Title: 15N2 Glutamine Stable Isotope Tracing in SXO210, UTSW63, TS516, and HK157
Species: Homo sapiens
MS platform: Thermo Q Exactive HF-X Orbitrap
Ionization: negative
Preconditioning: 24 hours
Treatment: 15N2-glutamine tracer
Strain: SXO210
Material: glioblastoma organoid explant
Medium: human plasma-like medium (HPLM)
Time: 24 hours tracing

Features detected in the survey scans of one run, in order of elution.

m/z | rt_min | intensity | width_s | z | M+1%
414.876 | 7.84 | 1.2e5 | 6 | - | -
103.040 | 7.84 | 1.1e5 | 12 | - | -
241.217 | 7.84 | 8.7e4 | 14 | - | -
257.925 | 7.86 | 8.7e5 | 10 | - | -
337.071 | 7.86 | 7.8e5 | 9 | - | -
112.999 | 7.86 | 7.1e5 | 15 | - | -
89.009 | 7.86 | 4.6e5 | 8 | - | -
326.065 | 7.86 | 3.7e5 | 8 | - | -
129.032 | 7.86 | 3.6e5 | 9 | - | -
105.019 | 7.86 | 3.4e5 | 15 | - | -
379.909 | 7.86 | 3.3e5 | 3 | - | -
157.050 | 7.86 | 3.1e5 | 11 | - | -
196.065 | 7.86 | 3.1e5 | 17 | - | -
142.051 | 7.86 | 3.0e5 | 11 | - | -
136.863 | 7.86 | 2.8e5 | 5 | - | -
440.872 | 7.86 | 2.7e5 | 12 | - | -
275.935 | 7.86 | 2.4e5 | 15 | - | -
418.000 | 7.86 | 2.2e5 | 9 | - | -
96.952 | 7.86 | 2.1e5 | 15 | - | -
130.087 | 7.86 | 2.1e5 | 22 | - | -
334.913 | 7.86 | 2.0e5 | 6 | - | -
127.015 | 7.86 | 2.0e5 | 14 | - | -
168.989 | 7.86 | 1.8e5 | 24 | - | -
238.108 | 7.86 | 1.7e5 | 27 | - | -
300.490 | 7.86 | 1.6e5 | 24 | - | -
98.974 | 7.86 | 1.5e5 | 12 | - | -
84.991 | 7.86 | 1.5e5 | 17 | - | -
112.015 | 7.86 | 1.5e5 | 20 | - | -
77.821 | 7.86 | 1.1e5 | 33 | - | -
72.503 | 7.86 | 1.0e5 | 17 | - | -
132.030 | 7.88 | 6.5e5 | 8 | - | -
90.028 | 7.88 | 6.4e5 | 12 | - | -
288.120 | 7.88 | 4.5e5 | 6 | - | -
479.117 | 7.88 | 4.3e5 | 7 | - | -
122.025 | 7.88 | 2.7e5 | 190 | - | -
159.066 | 7.88 | 2.5e5 | 11 | - | -
171.066 | 7.88 | 2.4e5 | 9 | - | -
327.181 | 7.88 | 2.4e5 | 9 | - | -
131.957 | 7.88 | 2.0e5 | 8 | - | -
218.986 | 7.88 | 1.4e5 | 43 | - | -
